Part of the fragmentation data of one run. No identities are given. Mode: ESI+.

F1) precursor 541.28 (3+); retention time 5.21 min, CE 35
491.39 : 13
497.76 : 4
509.73 : 9
525.80 : 5
680.06 : 5
736.52 : 100

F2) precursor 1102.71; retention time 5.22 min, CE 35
485.31 : 21
486.28 : 20
487.12 : 9
647.25 : 25
648.29 : 41
665.23 : 57
666.31 : 100
971.25 : 9
1044.53 : 19
1084.64 : 42

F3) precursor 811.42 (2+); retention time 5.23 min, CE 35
666.20 : 12
680.23 : 44
680.89 : 12
722.72 : 11
736.88 : 100
788.48 : 20
793.52 : 9
1164.55 : 8
1165.60 : 16
1222.53 : 8

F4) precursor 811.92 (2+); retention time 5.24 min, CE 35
666.97 : 12
680.18 : 22
680.80 : 35
681.40 : 15
723.52 : 16
736.72 : 39
737.49 : 100
788.95 : 25
1165.53 : 11
1166.50 : 16

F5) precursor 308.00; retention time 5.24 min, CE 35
175.07 : 10
180.13 : 3
202.07 : 29
208.26 : 6
209.16 : 8
238.11 : 5
244.04 : 92
245.15 : 12
265.93 : 56
279.97 : 100

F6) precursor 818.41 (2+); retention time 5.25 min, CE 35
679.73 : 38
680.46 : 21
736.22 : 45
736.85 : 29
744.29 : 19
778.08 : 48
786.57 : 100
1065.37 : 17
1164.48 : 32
1165.63 : 19

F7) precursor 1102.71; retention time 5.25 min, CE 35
485.32 : 13
486.34 : 21
607.40 : 8
608.36 : 8
647.28 : 22
648.25 : 40
665.20 : 69
666.32 : 100
1044.50 : 18
1084.60 : 45

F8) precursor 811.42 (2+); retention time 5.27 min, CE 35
666.24 : 15
680.19 : 40
680.91 : 15
722.79 : 12
736.42 : 16
737.05 : 100
788.49 : 22
793.47 : 12
1066.45 : 9
1165.46 : 19

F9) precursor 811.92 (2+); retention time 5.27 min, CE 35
667.03 : 19
680.19 : 29
680.94 : 54
723.51 : 20
728.36 : 11
736.68 : 36
737.47 : 100
789.10 : 29
1165.61 : 14
1166.56 : 16

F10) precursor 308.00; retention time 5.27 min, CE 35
175.13 : 8
180.16 : 4
202.08 : 29
208.08 : 6
209.13 : 10
216.00 : 3
244.08 : 94
245.16 : 12
266.03 : 53
279.99 : 100

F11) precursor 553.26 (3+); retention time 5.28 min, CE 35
481.58 : 25
489.93 : 24
541.81 : 28
575.55 : 39
622.03 : 30
632.03 : 45
676.41 : 35
682.03 : 37
690.42 : 100
701.24 : 26

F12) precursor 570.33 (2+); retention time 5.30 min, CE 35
408.48 : 3
449.06 : 3
483.00 : 5
491.79 : 4
492.40 : 2
506.01 : 8
539.59 : 7
541.51 : 100
548.38 : 2
561.55 : 12

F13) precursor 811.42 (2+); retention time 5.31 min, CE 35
665.80 : 8
666.53 : 9
680.09 : 53
681.00 : 9
723.10 : 9
736.62 : 100
737.37 : 14
788.51 : 12
1164.50 : 14
1165.52 : 11

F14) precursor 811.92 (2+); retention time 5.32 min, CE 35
667.01 : 10
680.17 : 21
680.82 : 29
681.46 : 12
723.56 : 11
737.13 : 100
737.95 : 19
788.95 : 18
1165.53 : 9
1166.56 : 12

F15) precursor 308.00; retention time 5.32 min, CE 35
174.99 : 7
180.23 : 3
202.13 : 26
208.11 : 7
209.13 : 10
223.06 : 2
244.11 : 80
245.11 : 11
266.01 : 48
279.98 : 100

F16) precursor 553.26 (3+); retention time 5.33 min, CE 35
456.98 : 29
533.23 : 22
542.02 : 42
575.39 : 32
632.00 : 42
676.31 : 18
690.55 : 100
701.45 : 22
732.76 : 19
733.55 : 21

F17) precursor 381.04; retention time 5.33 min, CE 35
311.98 : 33
312.95 : 100

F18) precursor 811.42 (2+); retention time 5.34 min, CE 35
666.12 : 14
679.79 : 26
680.52 : 37
722.67 : 12
736.61 : 100
737.37 : 15
788.14 : 16
793.59 : 9
1164.54 : 15
1165.54 : 13

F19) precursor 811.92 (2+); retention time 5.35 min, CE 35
666.99 : 15
680.18 : 23
680.94 : 50
723.61 : 12
736.74 : 43
737.49 : 100
788.94 : 26
794.13 : 14
1165.51 : 11
1166.57 : 16

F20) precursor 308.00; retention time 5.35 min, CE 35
175.05 : 7
202.10 : 31
208.10 : 8
209.14 : 7
215.97 : 3
238.07 : 3
244.07 : 82
245.13 : 13
265.97 : 54
280.11 : 100

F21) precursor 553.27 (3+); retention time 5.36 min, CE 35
456.89 : 40
534.09 : 33
541.68 : 49
575.50 : 44
631.73 : 46
676.21 : 37
681.64 : 35
690.25 : 100
690.93 : 57
732.83 : 34

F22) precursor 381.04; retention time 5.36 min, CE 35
311.98 : 33
312.99 : 100

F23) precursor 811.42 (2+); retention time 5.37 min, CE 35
666.09 : 14
680.11 : 54
680.92 : 8
722.61 : 14
736.58 : 100
737.41 : 17
788.15 : 17
793.25 : 8
1164.53 : 15
1165.54 : 11

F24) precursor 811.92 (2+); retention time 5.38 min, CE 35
666.11 : 9
666.85 : 15
680.18 : 28
680.92 : 54
723.32 : 14
736.89 : 70
737.56 : 100
788.92 : 28
1165.51 : 15
1166.52 : 18

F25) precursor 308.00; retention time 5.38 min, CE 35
175.11 : 8
180.12 : 2
202.09 : 26
208.12 : 9
209.19 : 10
238.08 : 3
244.07 : 86
245.04 : 11
265.96 : 50
280.03 : 100

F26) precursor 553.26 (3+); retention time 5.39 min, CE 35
457.13 : 20
533.52 : 24
538.34 : 24
541.77 : 44
575.36 : 41
621.87 : 26
631.93 : 57
676.29 : 24
690.48 : 100
733.04 : 33

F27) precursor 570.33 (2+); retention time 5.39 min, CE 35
408.27 : 3
448.97 : 2
482.98 : 5
491.81 : 3
506.01 : 8
539.61 : 8
541.51 : 100
548.40 : 2
561.54 : 11

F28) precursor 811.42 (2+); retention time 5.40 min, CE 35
666.20 : 15
679.92 : 14
680.52 : 43
723.03 : 15
736.90 : 100
788.48 : 19
793.56 : 11
1164.64 : 8
1165.56 : 15
1222.60 : 8

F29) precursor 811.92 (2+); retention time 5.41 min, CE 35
666.99 : 12
680.14 : 22
680.76 : 37
681.54 : 11
723.49 : 17
736.68 : 30
737.43 : 100
789.01 : 21
794.14 : 11
1166.58 : 12

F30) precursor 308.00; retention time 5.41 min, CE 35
175.07 : 11
180.22 : 4
202.06 : 29
208.10 : 8
209.14 : 10
238.01 : 3
244.08 : 91
245.05 : 11
265.93 : 52
280.05 : 100

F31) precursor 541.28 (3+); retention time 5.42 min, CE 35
491.31 : 17
497.79 : 8
509.64 : 9
525.67 : 15
582.91 : 3
626.37 : 3
679.98 : 10
736.34 : 100
737.03 : 46
808.30 : 3

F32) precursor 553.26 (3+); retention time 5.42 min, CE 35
425.88 : 32
541.80 : 59
575.42 : 77
621.74 : 36
632.02 : 82
676.53 : 75
690.51 : 100
691.25 : 38
701.57 : 55
746.98 : 47

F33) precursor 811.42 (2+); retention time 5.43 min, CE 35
666.20 : 18
679.83 : 19
680.47 : 41
722.59 : 12
736.64 : 100
737.44 : 20
788.19 : 16
793.36 : 9
1164.48 : 14
1165.51 : 14

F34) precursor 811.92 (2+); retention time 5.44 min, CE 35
666.99 : 9
680.33 : 31
681.01 : 28
723.49 : 14
737.18 : 100
737.94 : 20
788.92 : 24
794.11 : 12
1165.49 : 7
1166.54 : 11

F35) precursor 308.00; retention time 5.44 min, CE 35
175.08 : 9
179.99 : 4
202.08 : 30
208.03 : 8
209.17 : 9
238.08 : 3
244.08 : 94
245.16 : 11
266.03 : 51
279.97 : 100

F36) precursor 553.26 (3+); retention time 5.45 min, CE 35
451.57 : 31
460.86 : 27
541.36 : 33
547.40 : 44
575.63 : 32
631.89 : 39
676.53 : 45
690.46 : 100
691.35 : 41
701.56 : 55

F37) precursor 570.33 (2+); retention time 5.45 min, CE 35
408.50 : 3
449.05 : 2
482.99 : 6
492.01 : 6
505.78 : 5
539.34 : 4
539.97 : 3
541.49 : 100
548.29 : 2
561.47 : 13

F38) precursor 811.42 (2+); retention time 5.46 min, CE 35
666.20 : 15
679.87 : 18
680.50 : 44
722.69 : 10
736.78 : 100
737.50 : 21
788.31 : 18
793.58 : 9
1164.47 : 11
1165.54 : 21

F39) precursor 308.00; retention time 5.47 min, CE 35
175.04 : 9
180.15 : 4
201.98 : 26
208.10 : 9
209.09 : 10
238.04 : 3
244.10 : 83
245.17 : 12
266.00 : 47
279.98 : 100

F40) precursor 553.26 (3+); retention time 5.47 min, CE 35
457.21 : 21
541.88 : 40
575.40 : 51
631.99 : 49
676.52 : 26
690.54 : 100
691.46 : 18
701.39 : 18
733.14 : 31
746.90 : 18

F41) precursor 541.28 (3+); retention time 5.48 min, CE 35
491.34 : 15
497.85 : 3
509.61 : 10
525.58 : 7
626.34 : 3
679.88 : 5
736.53 : 100
737.45 : 3

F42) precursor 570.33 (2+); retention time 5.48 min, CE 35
449.00 : 2
482.96 : 5
492.02 : 5
505.67 : 5
506.37 : 3
539.34 : 4
540.03 : 2
541.49 : 100
548.40 : 2
561.50 : 13

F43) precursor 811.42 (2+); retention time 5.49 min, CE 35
666.34 : 18
680.23 : 51
680.95 : 16
723.00 : 17
736.72 : 100
737.56 : 27
788.44 : 22
793.49 : 10
1066.44 : 10
1165.54 : 16

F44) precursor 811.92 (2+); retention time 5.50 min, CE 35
666.88 : 16
680.14 : 28
680.89 : 75
723.46 : 18
736.66 : 52
737.31 : 100
737.98 : 34
788.95 : 31
1165.54 : 15
1166.54 : 19

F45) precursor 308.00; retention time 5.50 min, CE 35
175.08 : 9
180.21 : 3
202.05 : 28
208.18 : 8
209.18 : 9
223.07 : 3
244.06 : 81
245.12 : 13
265.98 : 47
280.01 : 100

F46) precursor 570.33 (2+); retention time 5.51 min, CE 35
449.01 : 3
483.02 : 6
491.77 : 4
505.98 : 7
539.59 : 7
541.47 : 100
548.59 : 2
561.48 : 14

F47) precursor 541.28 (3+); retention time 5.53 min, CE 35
491.38 : 14
497.88 : 3
509.79 : 9
525.67 : 5
582.85 : 2
679.75 : 4
680.40 : 3
736.45 : 100
737.41 : 4

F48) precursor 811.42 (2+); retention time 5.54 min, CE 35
666.53 : 9
680.17 : 51
680.90 : 11
723.02 : 11
736.67 : 100
737.44 : 22
788.53 : 18
794.02 : 7
1164.52 : 11
1165.52 : 14

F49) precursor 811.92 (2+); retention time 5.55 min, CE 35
666.79 : 12
680.10 : 30
680.95 : 53
723.52 : 12
736.82 : 54
737.46 : 100
788.99 : 33
794.11 : 14
1166.55 : 14
1223.51 : 12

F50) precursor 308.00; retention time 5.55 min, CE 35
175.05 : 10
180.05 : 3
202.00 : 27
208.09 : 7
209.10 : 9
215.98 : 3
244.10 : 80
245.17 : 11
265.96 : 52
279.98 : 100

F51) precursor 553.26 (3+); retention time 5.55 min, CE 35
451.43 : 28
533.34 : 24
538.50 : 23
541.95 : 43
575.41 : 47
621.95 : 26
632.06 : 48
676.59 : 33
690.49 : 100
701.62 : 26

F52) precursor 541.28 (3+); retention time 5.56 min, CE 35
481.99 : 3
491.34 : 12
497.88 : 4
509.73 : 7
525.58 : 5
626.32 : 2
680.00 : 6
736.50 : 100
737.45 : 3

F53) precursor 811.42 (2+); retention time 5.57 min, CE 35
666.40 : 9
680.19 : 42
680.93 : 16
723.08 : 13
736.91 : 100
788.29 : 10
788.90 : 7
1066.45 : 7
1164.55 : 9
1165.53 : 17

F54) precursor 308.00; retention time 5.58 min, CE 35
175.09 : 8
180.15 : 4
202.01 : 28
208.17 : 9
209.18 : 9
238.04 : 3
244.06 : 86
245.07 : 13
265.92 : 50
280.06 : 100

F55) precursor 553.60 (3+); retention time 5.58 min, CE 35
457.15 : 30
533.83 : 20
541.98 : 49
575.42 : 41
621.92 : 25
631.95 : 55
676.46 : 43
690.51 : 100
701.48 : 22
733.11 : 22

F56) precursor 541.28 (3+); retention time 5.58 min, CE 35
482.10 : 2
491.39 : 16
497.71 : 4
509.71 : 9
525.15 : 2
525.88 : 4
680.03 : 6
736.49 : 100
737.35 : 2

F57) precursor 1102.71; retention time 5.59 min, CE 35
485.32 : 19
486.36 : 17
608.26 : 13
647.23 : 19
648.26 : 21
665.24 : 64
666.38 : 100
892.29 : 11
1044.43 : 23
1084.60 : 40

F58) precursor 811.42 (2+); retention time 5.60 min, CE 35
666.09 : 16
679.79 : 21
680.45 : 50
722.70 : 11
736.24 : 34
736.96 : 100
788.15 : 16
793.21 : 9
1164.50 : 13
1165.50 : 17

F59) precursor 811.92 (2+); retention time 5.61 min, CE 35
666.15 : 9
666.91 : 15
680.20 : 21
680.94 : 44
723.51 : 14
736.70 : 33
737.44 : 100
788.96 : 24
1165.59 : 10
1166.55 : 16

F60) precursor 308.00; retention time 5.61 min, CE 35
174.98 : 8
180.14 : 2
202.10 : 30
208.05 : 7
209.24 : 9
238.05 : 3
244.09 : 93
245.12 : 13
266.00 : 51
280.08 : 100

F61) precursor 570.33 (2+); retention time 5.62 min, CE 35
483.03 : 6
491.79 : 4
505.98 : 7
539.55 : 6
541.51 : 100
561.52 : 12

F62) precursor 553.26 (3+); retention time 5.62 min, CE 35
533.44 : 44
541.70 : 58
575.36 : 87
622.06 : 51
632.11 : 77
676.62 : 74
681.57 : 56
690.32 : 89
691.14 : 100
732.97 : 52

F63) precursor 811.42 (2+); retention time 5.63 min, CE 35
666.19 : 12
680.31 : 55
722.75 : 8
728.02 : 6
736.91 : 100
788.49 : 15
793.52 : 7
1164.61 : 11
1165.54 : 12
1222.55 : 7

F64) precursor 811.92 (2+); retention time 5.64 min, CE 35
666.79 : 8
680.20 : 24
680.93 : 49
723.51 : 15
736.64 : 32
737.47 : 100
788.81 : 18
794.15 : 16
1165.63 : 10
1166.55 : 13

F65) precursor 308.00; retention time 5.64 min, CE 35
175.12 : 10
180.13 : 3
202.05 : 30
208.18 : 7
209.21 : 9
216.08 : 3
244.04 : 86
245.14 : 11
265.99 : 50
280.02 : 100

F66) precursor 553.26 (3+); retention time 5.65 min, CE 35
371.73 : 41
533.90 : 60
542.20 : 62
575.33 : 100
621.63 : 42
631.49 : 96
632.29 : 48
676.54 : 84
690.35 : 95
732.98 : 51

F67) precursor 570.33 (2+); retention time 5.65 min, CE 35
408.38 : 2
440.43 : 2
448.98 : 2
482.91 : 6
491.85 : 3
505.85 : 5
539.61 : 7
541.51 : 100
548.41 : 2
561.57 : 13

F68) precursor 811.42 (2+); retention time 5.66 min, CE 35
666.22 : 11
680.38 : 55
722.82 : 11
736.89 : 100
788.27 : 14
789.02 : 9
793.59 : 8
1066.61 : 9
1165.51 : 19
1222.58 : 8

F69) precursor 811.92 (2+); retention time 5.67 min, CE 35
666.99 : 10
680.15 : 23
680.92 : 40
723.59 : 10
737.11 : 100
737.92 : 19
788.93 : 25
794.09 : 10
1165.52 : 11
1166.50 : 12

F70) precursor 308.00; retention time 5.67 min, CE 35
175.11 : 8
202.07 : 26
208.09 : 6
209.07 : 11
223.03 : 3
238.09 : 3
244.02 : 84
245.16 : 14
265.89 : 47
280.00 : 100

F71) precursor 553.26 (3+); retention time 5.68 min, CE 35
425.66 : 26
456.89 : 28
541.97 : 51
575.42 : 42
621.81 : 28
632.03 : 65
690.49 : 100
701.52 : 40
733.17 : 38
746.90 : 29

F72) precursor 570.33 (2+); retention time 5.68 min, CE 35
408.37 : 3
482.97 : 7
491.91 : 6
505.85 : 6
539.59 : 6
541.53 : 100
548.35 : 3
561.53 : 14

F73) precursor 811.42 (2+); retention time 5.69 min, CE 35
666.33 : 8
680.24 : 39
680.95 : 10
722.89 : 12
736.92 : 100
788.46 : 18
793.48 : 9
1066.48 : 7
1164.50 : 7
1165.48 : 14

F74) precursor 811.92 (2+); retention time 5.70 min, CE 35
666.93 : 13
680.13 : 21
680.78 : 38
681.44 : 9
723.58 : 14
737.13 : 100
737.93 : 16
788.99 : 23
1165.50 : 11
1166.55 : 16

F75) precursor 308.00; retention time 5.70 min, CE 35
175.08 : 9
180.17 : 4
202.06 : 30
208.09 : 8
209.22 : 8
223.02 : 3
244.02 : 91
245.10 : 11
265.90 : 52
280.03 : 100

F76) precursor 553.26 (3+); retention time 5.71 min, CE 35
481.33 : 16
533.45 : 23
541.78 : 25
575.44 : 30
621.98 : 21
632.00 : 42
676.74 : 17
681.84 : 19
690.53 : 100
733.10 : 22

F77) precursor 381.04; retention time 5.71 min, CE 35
312.01 : 35
312.97 : 100

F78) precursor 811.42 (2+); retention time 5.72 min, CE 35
666.12 : 15
679.84 : 22
680.48 : 41
722.69 : 16
736.62 : 100
737.43 : 21
788.11 : 18
793.24 : 8
1164.51 : 13
1165.52 : 13

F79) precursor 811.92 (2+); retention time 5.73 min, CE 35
666.76 : 19
680.15 : 40
680.80 : 47
681.52 : 13
723.21 : 20
736.65 : 50
737.29 : 100
737.98 : 42
789.15 : 36
1166.53 : 21

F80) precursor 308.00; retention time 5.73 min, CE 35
175.10 : 9
180.21 : 3
202.00 : 29
208.10 : 8
209.11 : 10
223.04 : 3
244.03 : 94
245.10 : 14
265.93 : 44
280.09 : 100

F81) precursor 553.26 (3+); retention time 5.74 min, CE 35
457.06 : 32
533.36 : 46
541.91 : 42
575.46 : 45
622.12 : 42
630.43 : 32
631.93 : 100
690.21 : 96
690.84 : 98
701.48 : 49

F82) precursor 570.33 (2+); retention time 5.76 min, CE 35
482.79 : 3
491.81 : 3
492.45 : 2
506.07 : 9
539.53 : 7
541.51 : 100
548.38 : 3
561.31 : 9
561.92 : 4

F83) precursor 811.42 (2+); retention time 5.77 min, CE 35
666.29 : 12
680.23 : 54
680.96 : 14
722.78 : 12
736.77 : 100
737.52 : 27
788.61 : 21
793.64 : 11
1165.52 : 16
1222.54 : 9

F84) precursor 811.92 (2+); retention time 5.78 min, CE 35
666.71 : 18
680.14 : 23
680.88 : 57
723.40 : 13
736.76 : 49
737.47 : 100
788.89 : 29
794.20 : 12
1165.44 : 11
1166.49 : 13

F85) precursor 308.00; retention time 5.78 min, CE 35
175.03 : 11
202.02 : 28
208.06 : 8
209.15 : 10
223.05 : 3
238.03 : 3
244.06 : 98
245.06 : 12
265.94 : 49
280.05 : 100

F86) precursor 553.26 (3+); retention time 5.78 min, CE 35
425.90 : 19
538.40 : 20
541.67 : 25
575.25 : 25
631.77 : 31
632.48 : 25
676.49 : 32
690.45 : 100
701.54 : 28
733.05 : 22

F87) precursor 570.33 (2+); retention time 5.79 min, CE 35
408.50 : 2
448.95 : 2
482.87 : 6
491.84 : 4
506.03 : 8
539.57 : 5
541.48 : 100
548.39 : 2
561.51 : 14

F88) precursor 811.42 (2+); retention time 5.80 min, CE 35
666.16 : 17
680.13 : 58
680.96 : 13
722.65 : 15
736.34 : 36
736.97 : 100
788.23 : 21
788.97 : 9
1164.50 : 12
1165.48 : 17

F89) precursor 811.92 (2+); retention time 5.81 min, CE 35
666.96 : 12
680.15 : 28
680.96 : 51
723.33 : 12
736.82 : 48
737.51 : 100
788.96 : 29
794.06 : 14
1165.58 : 12
1166.49 : 14

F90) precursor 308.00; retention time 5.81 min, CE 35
175.09 : 7
180.14 : 4
202.08 : 28
208.16 : 8
209.15 : 8
238.09 : 3
244.07 : 83
245.08 : 11
266.00 : 52
279.98 : 100

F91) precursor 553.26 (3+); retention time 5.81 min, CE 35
425.72 : 22
460.79 : 27
532.43 : 25
575.32 : 49
621.81 : 26
632.10 : 35
668.54 : 23
676.32 : 28
690.58 : 100
701.55 : 48

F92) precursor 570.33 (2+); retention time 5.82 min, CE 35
449.01 : 3
483.04 : 5
491.98 : 6
505.83 : 6
539.33 : 4
539.95 : 4
541.49 : 100
548.39 : 3
561.32 : 9
561.93 : 6

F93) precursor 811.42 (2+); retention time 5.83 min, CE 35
666.19 : 13
680.22 : 38
681.00 : 10
722.97 : 13
736.91 : 100
788.44 : 18
793.52 : 7
1066.36 : 6
1164.48 : 7
1165.51 : 17

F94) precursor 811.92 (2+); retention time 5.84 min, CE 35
666.98 : 13
680.18 : 32
680.95 : 43
723.45 : 11
736.70 : 52
737.49 : 100
788.96 : 25
794.12 : 12
1165.51 : 14
1166.45 : 15

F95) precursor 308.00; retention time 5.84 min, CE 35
175.10 : 8
202.10 : 25
208.09 : 9
209.16 : 8
216.08 : 2
238.07 : 3
244.05 : 93
245.05 : 10
265.95 : 51
279.99 : 100

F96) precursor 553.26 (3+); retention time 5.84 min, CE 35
457.14 : 62
489.60 : 57
533.72 : 71
575.40 : 98
621.78 : 63
631.98 : 100
676.53 : 54
690.28 : 85
690.99 : 78
701.72 : 42

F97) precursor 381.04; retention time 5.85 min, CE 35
311.97 : 32
312.95 : 100

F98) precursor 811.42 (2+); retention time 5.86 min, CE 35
666.34 : 20
680.21 : 50
680.95 : 14
722.67 : 13
736.73 : 100
737.49 : 27
788.32 : 20
793.60 : 12
1164.64 : 10
1165.55 : 14

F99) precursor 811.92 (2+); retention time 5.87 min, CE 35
666.95 : 16
679.92 : 14
680.71 : 55
723.47 : 16
736.69 : 47
737.44 : 100
788.84 : 21
794.05 : 11
1165.61 : 13
1166.57 : 16

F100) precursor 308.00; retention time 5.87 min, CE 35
174.96 : 9
180.16 : 4
202.11 : 28
208.15 : 7
209.19 : 8
216.07 : 3
244.05 : 94
245.16 : 12
265.91 : 54
279.97 : 100

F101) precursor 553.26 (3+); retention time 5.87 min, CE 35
533.66 : 24
541.87 : 30
575.42 : 50
621.71 : 26
632.04 : 66
676.41 : 32
681.63 : 25
690.41 : 100
701.59 : 26
746.93 : 26

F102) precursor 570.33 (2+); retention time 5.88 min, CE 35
440.31 : 2
449.06 : 3
482.91 : 6
491.85 : 4
505.95 : 10
539.61 : 7
541.48 : 100
548.54 : 2
561.50 : 13

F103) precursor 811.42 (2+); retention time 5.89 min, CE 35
666.14 : 10
680.34 : 57
722.95 : 16
736.93 : 100
788.48 : 19
794.05 : 6
1066.47 : 7
1164.51 : 6
1165.55 : 17
1166.60 : 5

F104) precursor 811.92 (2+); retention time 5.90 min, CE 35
666.93 : 17
680.14 : 28
680.86 : 41
723.14 : 19
736.78 : 45
737.54 : 100
788.93 : 24
793.97 : 9
1165.46 : 13
1166.58 : 17

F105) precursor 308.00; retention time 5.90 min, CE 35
175.13 : 8
180.13 : 3
202.07 : 30
208.15 : 8
209.18 : 9
238.03 : 3
244.08 : 83
245.14 : 12
265.96 : 53
279.94 : 100

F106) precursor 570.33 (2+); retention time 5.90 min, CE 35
449.06 : 2
482.99 : 6
491.77 : 3
506.02 : 8
539.60 : 8
541.52 : 100
561.60 : 14

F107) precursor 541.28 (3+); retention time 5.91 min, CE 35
491.34 : 12
497.91 : 6
509.71 : 11
525.84 : 4
582.84 : 3
626.31 : 3
679.97 : 7
736.50 : 100
737.40 : 4

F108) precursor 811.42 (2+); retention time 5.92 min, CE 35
666.61 : 14
680.44 : 65
722.84 : 16
736.77 : 100
737.56 : 35
788.49 : 23
1066.42 : 9
1165.55 : 21
1166.65 : 8
1222.74 : 8

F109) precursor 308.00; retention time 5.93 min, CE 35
175.14 : 9
180.06 : 3
201.99 : 26
208.12 : 8
209.06 : 9
238.06 : 3
244.06 : 89
245.15 : 10
265.94 : 52
280.07 : 100

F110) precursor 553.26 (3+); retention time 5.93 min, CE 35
481.67 : 24
528.38 : 35
532.26 : 42
533.55 : 30
541.68 : 38
542.58 : 25
547.81 : 26
631.97 : 68
676.48 : 28
690.41 : 100

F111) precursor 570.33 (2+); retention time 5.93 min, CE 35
448.94 : 2
482.94 : 6
491.99 : 6
505.77 : 4
506.40 : 2
539.37 : 4
540.00 : 3
541.47 : 100
561.32 : 8
561.93 : 5

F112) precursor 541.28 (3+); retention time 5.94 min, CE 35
491.32 : 11
497.92 : 4
509.74 : 9
525.47 : 7
582.67 : 2
680.04 : 4
736.56 : 100

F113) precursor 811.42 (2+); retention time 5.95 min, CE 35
666.16 : 11
680.20 : 54
680.96 : 12
722.74 : 12
736.71 : 100
737.44 : 24
788.56 : 18
794.00 : 8
1164.54 : 11
1165.52 : 17

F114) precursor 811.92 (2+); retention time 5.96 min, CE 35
666.99 : 8
680.21 : 19
680.96 : 40
723.51 : 12
737.15 : 100
737.93 : 21
788.91 : 22
794.19 : 10
1165.55 : 9
1166.52 : 11

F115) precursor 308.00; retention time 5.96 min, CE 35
175.09 : 7
202.09 : 26
208.09 : 7
209.17 : 8
223.13 : 3
238.05 : 3
244.10 : 83
245.11 : 13
265.95 : 48
280.05 : 100

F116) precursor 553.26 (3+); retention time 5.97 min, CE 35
457.02 : 59
538.46 : 44
541.96 : 54
575.47 : 64
631.95 : 100
676.47 : 85
690.29 : 81
691.06 : 81
701.34 : 47
732.94 : 47

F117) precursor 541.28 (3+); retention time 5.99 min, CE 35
491.32 : 12
497.86 : 5
509.69 : 9
525.53 : 6
626.28 : 3
680.01 : 4
736.48 : 100

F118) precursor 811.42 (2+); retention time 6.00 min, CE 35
666.27 : 12
680.35 : 55
722.79 : 11
736.92 : 100
737.86 : 5
788.48 : 21
1066.54 : 7
1164.53 : 5
1165.54 : 13
1222.47 : 6

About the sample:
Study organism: Spinacia oleracea
Mass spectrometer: LTQ-FT (Thermo Fisher Scientific)
This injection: organism: Spinacia oleracea; tissue: leaf; cultivar: Wasesaradaakari
Title: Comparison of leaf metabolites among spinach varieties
